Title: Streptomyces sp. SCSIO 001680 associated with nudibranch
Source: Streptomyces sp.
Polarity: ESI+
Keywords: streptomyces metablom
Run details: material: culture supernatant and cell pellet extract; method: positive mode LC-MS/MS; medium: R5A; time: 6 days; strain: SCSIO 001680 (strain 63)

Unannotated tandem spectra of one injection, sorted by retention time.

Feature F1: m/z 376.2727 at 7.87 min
125.139 : 32
191.163 : 16
209.169 : 155
210.170 : 20
218.167 : 77
275.202 : 91
292.226 : 180
302.209 : 150
376.273 : 999

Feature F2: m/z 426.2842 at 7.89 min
188.189 : 117
210.144 : 61
244.165 : 232
286.204 : 209
318.226 : 270
408.275 : 161
426.284 : 999

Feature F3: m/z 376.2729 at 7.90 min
125.139 : 31
191.163 : 14
209.168 : 153
210.171 : 20
218.167 : 70
275.202 : 88
292.226 : 181
302.208 : 142
376.272 : 999

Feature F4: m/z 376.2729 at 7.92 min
125.139 : 32
191.163 : 15
209.169 : 142
210.171 : 18
218.167 : 73
275.202 : 84
292.226 : 178
302.209 : 145
358.265 : 8
376.272 : 999

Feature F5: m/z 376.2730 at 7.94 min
125.140 : 27
191.163 : 16
209.169 : 141
210.171 : 19
218.167 : 69
275.202 : 86
292.226 : 176
302.209 : 144
358.264 : 8
376.273 : 999

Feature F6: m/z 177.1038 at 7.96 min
93.118 : 42
121.099 : 198
149.082 : 999

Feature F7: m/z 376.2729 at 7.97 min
125.139 : 26
191.163 : 15
209.168 : 141
210.171 : 18
218.167 : 69
275.202 : 84
292.226 : 172
302.209 : 144
358.265 : 7
376.273 : 999

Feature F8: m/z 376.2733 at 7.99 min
125.139 : 29
191.163 : 17
209.169 : 146
210.172 : 17
218.167 : 75
275.202 : 84
292.226 : 176
302.209 : 147
358.264 : 7
376.273 : 999

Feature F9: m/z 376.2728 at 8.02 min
126.123 : 28
191.163 : 17
209.168 : 143
210.171 : 18
218.167 : 74
275.202 : 87
292.226 : 176
302.208 : 148
358.263 : 8
376.273 : 999

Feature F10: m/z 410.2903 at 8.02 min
200.187 : 108
228.174 : 464
230.227 : 92
260.194 : 227
270.213 : 274
286.242 : 64
302.234 : 999
361.242 : 70
378.267 : 552
410.291 : 510

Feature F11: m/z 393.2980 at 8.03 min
209.169 : 58
292.227 : 120
302.208 : 149
376.273 : 999

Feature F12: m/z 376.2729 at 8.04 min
125.139 : 28
191.163 : 15
209.169 : 137
210.171 : 18
218.167 : 71
275.202 : 87
292.226 : 178
302.209 : 148
358.265 : 9
376.273 : 999

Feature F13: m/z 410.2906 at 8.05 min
228.174 : 488
242.224 : 61
260.194 : 206
270.212 : 274
302.234 : 999
336.224 : 57
361.244 : 58
378.267 : 570
410.291 : 512

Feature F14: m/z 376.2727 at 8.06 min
125.139 : 28
191.163 : 15
209.168 : 149
210.171 : 16
218.167 : 77
275.202 : 84
292.226 : 171
302.209 : 144
343.243 : 7
376.273 : 999

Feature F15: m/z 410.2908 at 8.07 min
228.174 : 482
260.193 : 205
270.212 : 289
302.233 : 999
378.267 : 570
410.291 : 527

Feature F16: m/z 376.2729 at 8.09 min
125.139 : 31
191.163 : 17
209.169 : 143
210.172 : 18
218.167 : 74
275.202 : 88
292.226 : 172
302.209 : 140
358.265 : 7
376.273 : 999

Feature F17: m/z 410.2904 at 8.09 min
200.185 : 105
228.174 : 431
230.226 : 93
260.193 : 182
270.213 : 295
286.242 : 60
302.234 : 999
378.268 : 509
410.290 : 496

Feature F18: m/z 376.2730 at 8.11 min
125.139 : 30
191.163 : 16
209.168 : 147
218.167 : 74
275.202 : 86
292.225 : 165
302.208 : 141
343.242 : 6
358.263 : 7
376.272 : 999

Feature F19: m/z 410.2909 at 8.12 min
200.185 : 111
228.174 : 480
230.224 : 92
242.223 : 47
260.193 : 198
270.213 : 274
302.233 : 999
361.242 : 80
378.267 : 540
410.290 : 552

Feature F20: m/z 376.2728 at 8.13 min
126.123 : 30
191.163 : 16
209.169 : 147
210.171 : 19
218.167 : 76
275.202 : 86
292.226 : 177
302.208 : 142
358.265 : 7
376.272 : 999

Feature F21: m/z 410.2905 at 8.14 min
200.186 : 101
228.174 : 452
230.226 : 99
260.194 : 183
270.213 : 235
286.241 : 61
302.234 : 999
361.243 : 80
378.267 : 532
410.291 : 479

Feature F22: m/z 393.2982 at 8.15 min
209.170 : 84
292.227 : 134
302.210 : 190
376.273 : 999

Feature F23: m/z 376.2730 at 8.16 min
125.139 : 31
191.163 : 17
209.169 : 148
218.167 : 75
275.202 : 84
292.226 : 171
302.209 : 144
358.264 : 8
376.273 : 999

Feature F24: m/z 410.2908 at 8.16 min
200.186 : 115
228.174 : 473
230.226 : 92
260.193 : 196
270.213 : 263
286.241 : 57
302.234 : 999
361.243 : 77
378.267 : 568
410.291 : 489

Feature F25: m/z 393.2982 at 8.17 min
209.169 : 67
292.226 : 139
302.209 : 168
376.273 : 999

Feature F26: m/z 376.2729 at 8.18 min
126.123 : 28
191.162 : 16
209.168 : 146
210.171 : 17
218.166 : 74
275.201 : 86
292.225 : 181
302.208 : 147
358.263 : 8
376.272 : 999

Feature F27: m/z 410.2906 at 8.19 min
200.186 : 98
228.174 : 459
242.223 : 68
260.194 : 191
270.213 : 265
286.241 : 69
302.233 : 999
361.242 : 67
378.267 : 516
410.289 : 490

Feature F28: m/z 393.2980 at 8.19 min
209.168 : 100
292.226 : 117
302.209 : 164
376.273 : 999

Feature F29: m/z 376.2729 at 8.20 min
125.139 : 27
191.163 : 16
209.168 : 136
210.171 : 16
218.166 : 71
275.202 : 81
292.225 : 172
302.208 : 141
358.264 : 8
376.272 : 999

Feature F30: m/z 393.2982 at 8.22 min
209.168 : 78
292.225 : 127
302.208 : 185
376.272 : 999

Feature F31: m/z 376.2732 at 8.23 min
125.139 : 29
191.163 : 17
209.168 : 147
210.171 : 18
218.167 : 75
275.202 : 91
292.226 : 183
293.211 : 78
302.208 : 150
376.273 : 999

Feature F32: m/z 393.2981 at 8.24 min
209.168 : 80
292.225 : 129
302.209 : 161
376.272 : 999

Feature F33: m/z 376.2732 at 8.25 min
125.139 : 36
209.168 : 174
210.171 : 23
218.167 : 94
275.202 : 113
292.226 : 225
293.211 : 98
302.209 : 188
303.211 : 37
376.273 : 999

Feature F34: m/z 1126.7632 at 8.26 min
376.272 : 999
377.275 : 252
751.508 : 233
752.511 : 104

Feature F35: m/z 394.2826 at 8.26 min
209.168 : 82
292.225 : 150
302.208 : 204
376.272 : 999

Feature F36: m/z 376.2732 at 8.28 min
125.139 : 31
209.168 : 154
210.171 : 20
218.166 : 77
275.202 : 96
292.225 : 197
293.210 : 83
302.208 : 164
303.211 : 31
376.273 : 999

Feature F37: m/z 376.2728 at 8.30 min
125.139 : 28
191.163 : 16
209.169 : 149
210.171 : 18
218.167 : 77
275.202 : 96
292.226 : 183
302.209 : 146
343.243 : 6
376.273 : 999

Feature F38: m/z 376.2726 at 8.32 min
125.139 : 32
191.163 : 18
209.168 : 165
218.166 : 80
275.202 : 92
292.225 : 188
302.208 : 149
376.272 : 999

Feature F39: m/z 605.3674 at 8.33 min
195.107 : 52
415.291 : 148
433.300 : 764
605.365 : 999

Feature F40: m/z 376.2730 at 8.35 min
125.139 : 37
209.168 : 166
218.167 : 87
275.202 : 90
292.225 : 187
302.209 : 161
376.272 : 999

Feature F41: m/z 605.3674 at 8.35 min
195.107 : 63
415.292 : 124
433.300 : 951
605.365 : 999

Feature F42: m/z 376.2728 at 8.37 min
125.139 : 36
209.169 : 185
218.167 : 91
275.202 : 109
292.226 : 213
302.209 : 181
376.272 : 999

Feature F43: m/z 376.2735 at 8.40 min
125.139 : 27
209.168 : 132
218.167 : 60
292.225 : 158
302.209 : 136
376.272 : 999

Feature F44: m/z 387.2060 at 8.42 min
101.140 : 31
175.065 : 999
231.113 : 63
331.148 : 711
387.204 : 520

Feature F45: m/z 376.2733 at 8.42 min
125.139 : 35
209.169 : 135
292.224 : 176
302.208 : 129
376.272 : 999

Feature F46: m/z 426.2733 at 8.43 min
216.101 : 48
285.267 : 999
408.262 : 189
426.274 : 425

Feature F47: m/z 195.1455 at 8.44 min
95.133 : 769
121.098 : 480
123.150 : 48
167.122 : 999

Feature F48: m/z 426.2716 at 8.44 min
216.101 : 52
285.267 : 999
408.262 : 152
426.276 : 460

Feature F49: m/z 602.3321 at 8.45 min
188.137 : 128
220.075 : 82
299.280 : 999
440.285 : 96
584.320 : 116
602.329 : 238

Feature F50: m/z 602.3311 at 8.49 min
122.130 : 157
152.127 : 110
188.137 : 376
206.142 : 80
299.281 : 999
440.284 : 117
518.290 : 117
566.311 : 152
584.320 : 194
602.330 : 409

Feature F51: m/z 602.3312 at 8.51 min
122.130 : 156
152.128 : 129
188.137 : 427
206.143 : 57
299.281 : 999
440.286 : 93
518.292 : 120
566.310 : 150
584.319 : 216
602.329 : 401

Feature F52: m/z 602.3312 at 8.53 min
122.130 : 155
140.133 : 105
152.128 : 130
188.138 : 425
299.281 : 999
440.285 : 111
518.291 : 107
566.311 : 145
584.319 : 190
602.330 : 330

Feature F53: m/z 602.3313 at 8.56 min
122.130 : 219
152.128 : 144
188.138 : 559
220.075 : 74
299.281 : 999
440.287 : 71
518.292 : 138
566.312 : 162
584.321 : 171
602.330 : 415

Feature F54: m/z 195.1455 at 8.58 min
95.133 : 669
121.099 : 419
123.150 : 51
149.118 : 181
167.122 : 999
195.146 : 115

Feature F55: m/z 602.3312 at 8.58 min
122.130 : 189
152.128 : 110
188.137 : 442
220.074 : 89
299.281 : 999
440.285 : 72
518.291 : 161
566.311 : 158
584.321 : 199
602.332 : 476

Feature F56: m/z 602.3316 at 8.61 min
106.144 : 54
122.130 : 190
140.133 : 168
188.138 : 534
220.074 : 79
299.281 : 999
518.290 : 195
566.312 : 186
584.322 : 202
602.330 : 503

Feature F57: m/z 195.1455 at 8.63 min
95.133 : 730
121.099 : 511
123.150 : 49
167.122 : 999
195.145 : 121

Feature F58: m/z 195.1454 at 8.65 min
95.133 : 726
121.099 : 501
123.150 : 41
167.122 : 999
195.145 : 115

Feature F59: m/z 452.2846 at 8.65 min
135.180 : 43
280.290 : 116
311.279 : 999
452.285 : 413

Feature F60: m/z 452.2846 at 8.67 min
99.066 : 73
280.289 : 152
311.279 : 999
452.285 : 468

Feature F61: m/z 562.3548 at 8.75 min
119.157 : 81
156.137 : 323
168.131 : 59
172.126 : 147
174.141 : 166
196.156 : 261
208.152 : 74
212.146 : 246
544.345 : 999
562.352 : 801

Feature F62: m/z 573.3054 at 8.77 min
99.066 : 77
155.067 : 108
313.294 : 999
393.251 : 34
555.294 : 106

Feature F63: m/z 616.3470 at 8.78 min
188.138 : 81
313.294 : 999
415.292 : 164
454.299 : 38
598.335 : 92
616.345 : 257

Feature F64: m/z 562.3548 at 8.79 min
156.136 : 351
172.126 : 151
174.141 : 135
182.144 : 101
196.155 : 319
210.168 : 171
212.146 : 314
226.159 : 145
544.344 : 868
562.353 : 999

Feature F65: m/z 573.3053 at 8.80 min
99.066 : 107
155.067 : 100
313.294 : 999
555.295 : 92

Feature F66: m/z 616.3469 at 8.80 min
188.137 : 57
257.278 : 67
313.294 : 999
415.289 : 64
454.299 : 61
580.323 : 55
598.333 : 109
616.344 : 191

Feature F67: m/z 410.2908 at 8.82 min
200.186 : 40
228.174 : 136
230.225 : 198
238.131 : 234
252.144 : 40
270.213 : 68
302.234 : 218
378.267 : 92
392.281 : 44
410.290 : 999

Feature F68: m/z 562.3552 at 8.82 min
119.157 : 72
156.137 : 384
174.141 : 158
182.145 : 78
194.140 : 80
196.156 : 276
212.146 : 274
226.159 : 133
544.345 : 677
562.354 : 999

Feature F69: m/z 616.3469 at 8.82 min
188.138 : 89
220.075 : 108
304.102 : 160
313.294 : 999
415.294 : 73
580.325 : 76
598.336 : 75
616.344 : 249

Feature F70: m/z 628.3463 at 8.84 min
110.136 : 45
122.130 : 156
140.133 : 116
152.128 : 135
188.138 : 392
220.075 : 70
294.097 : 52
325.293 : 999
415.293 : 39
628.344 : 86

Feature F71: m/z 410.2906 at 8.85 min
190.205 : 56
200.186 : 74
228.174 : 296
230.226 : 389
238.131 : 94
260.194 : 144
270.213 : 164
302.234 : 446
378.268 : 192
410.291 : 999

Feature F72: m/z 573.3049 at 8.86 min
99.066 : 122
155.067 : 110
313.295 : 999
555.294 : 90

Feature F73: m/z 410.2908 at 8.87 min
190.204 : 61
200.186 : 73
228.174 : 320
230.226 : 446
232.241 : 61
260.193 : 160
270.213 : 173
302.234 : 493
378.267 : 215
410.291 : 999

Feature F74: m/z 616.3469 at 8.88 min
140.132 : 41
188.137 : 128
257.277 : 70
313.295 : 999
426.238 : 165
454.299 : 75
598.333 : 150
616.346 : 297

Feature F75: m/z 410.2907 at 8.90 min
190.204 : 63
200.186 : 73
228.174 : 309
230.226 : 450
232.241 : 59
260.194 : 152
270.213 : 175
302.234 : 509
378.267 : 227
410.290 : 999

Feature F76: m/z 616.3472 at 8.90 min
122.130 : 74
152.128 : 113
188.137 : 209
313.295 : 999
426.236 : 102
454.301 : 146
532.307 : 73
580.324 : 135
598.335 : 216
616.345 : 321

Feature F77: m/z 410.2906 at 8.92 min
190.204 : 68
200.186 : 69
228.174 : 321
230.226 : 446
232.240 : 65
260.194 : 159
270.213 : 175
302.234 : 505
378.267 : 230
410.291 : 999

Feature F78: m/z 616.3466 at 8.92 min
122.130 : 123
140.133 : 105
152.128 : 137
188.138 : 396
313.295 : 999
454.299 : 130
532.306 : 99
580.325 : 174
598.335 : 205
616.346 : 440

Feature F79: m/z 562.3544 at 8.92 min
119.156 : 71
156.137 : 231
172.126 : 102
174.141 : 112
196.156 : 224
212.147 : 202
226.159 : 130
346.234 : 51
544.345 : 999
562.355 : 261

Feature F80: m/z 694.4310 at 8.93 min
156.137 : 120
172.127 : 77
196.156 : 83
212.147 : 78
362.265 : 117
496.365 : 219
514.372 : 207
532.382 : 102
694.430 : 999

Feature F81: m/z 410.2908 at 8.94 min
190.204 : 60
200.186 : 69
228.174 : 310
230.225 : 439
232.240 : 62
260.193 : 150
270.213 : 170
302.234 : 506
378.267 : 228
410.290 : 999

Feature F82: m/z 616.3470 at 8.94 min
122.130 : 167
152.128 : 142
188.137 : 402
313.295 : 999
426.237 : 70
454.300 : 105
532.307 : 125
580.324 : 183
598.335 : 206
616.344 : 485

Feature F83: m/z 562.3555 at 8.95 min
156.137 : 272
172.126 : 121
174.141 : 114
196.156 : 219
208.152 : 68
210.167 : 138
212.147 : 217
226.159 : 94
544.344 : 999
562.355 : 248

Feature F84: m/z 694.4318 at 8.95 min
156.137 : 160
172.125 : 101
174.141 : 164
226.160 : 81
415.290 : 88
496.363 : 254
514.371 : 202
694.427 : 999

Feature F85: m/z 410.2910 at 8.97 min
190.204 : 60
200.185 : 73
228.174 : 307
230.225 : 450
232.240 : 60
260.193 : 150
270.212 : 180
302.233 : 514
378.267 : 238
410.290 : 999

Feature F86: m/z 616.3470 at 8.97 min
122.130 : 156
140.132 : 97
152.128 : 130
188.137 : 397
313.294 : 999
454.299 : 155
532.306 : 132
580.325 : 171
598.335 : 243
616.345 : 436

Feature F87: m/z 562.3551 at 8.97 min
119.157 : 99
156.137 : 428
172.127 : 181
174.141 : 180
196.155 : 283
210.167 : 191
212.146 : 308
226.158 : 161
544.344 : 755
562.353 : 999

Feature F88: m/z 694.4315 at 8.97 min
135.180 : 88
156.137 : 119
172.126 : 105
174.141 : 156
212.147 : 95
362.263 : 82
496.362 : 314
514.371 : 252
532.380 : 119
694.429 : 999

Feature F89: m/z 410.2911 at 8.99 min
190.204 : 55
200.186 : 67
228.174 : 275
230.226 : 420
232.241 : 54
260.194 : 135
270.213 : 156
302.234 : 461
378.267 : 226
410.290 : 999

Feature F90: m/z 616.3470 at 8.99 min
122.130 : 157
140.133 : 112
152.128 : 149
188.138 : 418
313.295 : 999
454.300 : 133
532.305 : 127
580.326 : 179
598.336 : 225
616.346 : 462

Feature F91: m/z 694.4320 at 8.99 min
135.181 : 87
156.137 : 177
172.125 : 89
174.142 : 144
196.155 : 136
362.264 : 79
496.363 : 273
514.373 : 194
532.381 : 130
694.429 : 999

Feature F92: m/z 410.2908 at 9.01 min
200.186 : 63
228.174 : 286
230.226 : 424
231.229 : 71
260.194 : 141
270.213 : 165
302.234 : 483
303.237 : 95
378.268 : 229
410.291 : 999

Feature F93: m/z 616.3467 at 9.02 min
122.130 : 192
140.133 : 110
152.128 : 156
188.138 : 548
206.144 : 84
313.295 : 999
532.306 : 162
580.328 : 183
598.336 : 205
616.346 : 537

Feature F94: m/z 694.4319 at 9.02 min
156.137 : 160
172.127 : 106
174.141 : 132
212.146 : 91
362.265 : 84
496.363 : 255
514.375 : 172
532.382 : 168
694.429 : 999

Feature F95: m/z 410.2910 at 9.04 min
200.186 : 68
228.174 : 292
230.226 : 423
231.229 : 72
260.194 : 145
270.213 : 167
302.234 : 495
303.238 : 100
378.267 : 231
410.291 : 999

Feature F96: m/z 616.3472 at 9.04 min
122.130 : 224
140.133 : 125
152.128 : 118
188.138 : 521
220.075 : 98
313.295 : 999
532.307 : 171
580.325 : 117
598.335 : 180
616.346 : 504

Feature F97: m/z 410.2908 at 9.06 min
200.186 : 74
228.174 : 301
230.225 : 428
231.228 : 72
260.193 : 143
270.212 : 163
302.233 : 495
303.237 : 99
378.267 : 233
410.290 : 999

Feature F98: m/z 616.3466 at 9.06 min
122.130 : 197
140.132 : 119
152.128 : 109
188.137 : 524
220.075 : 109
313.295 : 999
532.305 : 179
580.324 : 135
598.335 : 184
616.344 : 437

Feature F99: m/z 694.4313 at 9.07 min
135.180 : 76
156.137 : 153
158.151 : 86
174.141 : 124
196.155 : 100
320.220 : 90
362.262 : 85
496.361 : 283
514.372 : 206
694.428 : 999

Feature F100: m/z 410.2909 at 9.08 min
200.185 : 70
228.174 : 300
230.225 : 422
231.228 : 75
260.194 : 146
270.212 : 170
302.233 : 498
303.237 : 98
378.267 : 232
410.290 : 999

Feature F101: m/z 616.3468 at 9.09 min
122.130 : 190
140.132 : 150
188.137 : 428
220.075 : 91
313.294 : 999
426.237 : 125
532.307 : 180
580.325 : 128
598.336 : 191
616.345 : 453

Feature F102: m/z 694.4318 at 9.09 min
135.181 : 65
156.137 : 162
172.126 : 84
174.142 : 186
196.156 : 104
212.146 : 77
362.263 : 83
496.362 : 359
514.371 : 211
694.428 : 999

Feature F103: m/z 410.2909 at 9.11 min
200.186 : 72
228.174 : 302
230.225 : 440
232.240 : 63
260.194 : 156
270.212 : 171
302.234 : 521
303.237 : 96
378.267 : 234
410.290 : 999

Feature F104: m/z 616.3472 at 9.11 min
122.130 : 219
140.133 : 128
188.138 : 495
220.074 : 94
313.295 : 999
426.237 : 145
532.305 : 179
580.325 : 149
598.336 : 193
616.344 : 494

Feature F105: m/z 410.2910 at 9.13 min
200.186 : 78
228.174 : 322
230.226 : 444
231.229 : 72
232.240 : 65
260.194 : 154
270.212 : 178
302.234 : 499
378.267 : 226
410.290 : 999

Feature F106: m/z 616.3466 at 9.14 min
122.130 : 238
140.132 : 143
188.138 : 537
220.074 : 130
313.294 : 999
426.235 : 228
532.306 : 210
580.324 : 110
598.335 : 197
616.344 : 575

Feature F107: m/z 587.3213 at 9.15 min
99.065 : 87
155.067 : 120
327.308 : 999
335.091 : 32
551.299 : 42
569.310 : 114

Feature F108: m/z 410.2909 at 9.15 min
200.186 : 78
228.174 : 309
230.225 : 443
231.229 : 72
232.240 : 68
260.194 : 152
270.213 : 171
302.234 : 518
378.267 : 234
410.290 : 999

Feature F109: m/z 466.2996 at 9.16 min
99.067 : 43
325.292 : 999
448.289 : 161
466.298 : 317

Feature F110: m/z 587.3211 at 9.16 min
99.066 : 96
155.067 : 106
327.308 : 999
407.265 : 30
569.310 : 110

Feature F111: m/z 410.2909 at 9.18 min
200.186 : 80
228.174 : 316
230.225 : 430
231.228 : 69
232.241 : 64
260.194 : 158
270.213 : 169
302.234 : 501
378.267 : 229
410.290 : 999

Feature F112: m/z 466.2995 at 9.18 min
155.066 : 36
216.102 : 68
325.292 : 999
448.290 : 155
466.299 : 352

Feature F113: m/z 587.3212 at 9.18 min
99.065 : 92
155.066 : 118
327.308 : 999
551.300 : 43
569.310 : 115

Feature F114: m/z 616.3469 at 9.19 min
122.129 : 37
188.137 : 122
234.073 : 205
380.235 : 71
426.237 : 999
532.306 : 45

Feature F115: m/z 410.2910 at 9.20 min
190.204 : 64
200.186 : 71
228.174 : 303
230.225 : 435
231.229 : 70
260.194 : 155
270.213 : 165
302.233 : 501
378.267 : 228
410.290 : 999

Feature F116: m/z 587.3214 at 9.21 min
99.066 : 104
155.067 : 127
327.308 : 999
335.091 : 32
569.309 : 118

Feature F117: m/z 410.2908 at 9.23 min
190.204 : 61
200.186 : 74
228.174 : 316
230.225 : 450
232.240 : 65
260.194 : 146
270.213 : 178
302.234 : 512
378.267 : 233
410.290 : 999

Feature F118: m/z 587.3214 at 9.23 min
99.066 : 114
155.066 : 122
327.309 : 999
569.309 : 120
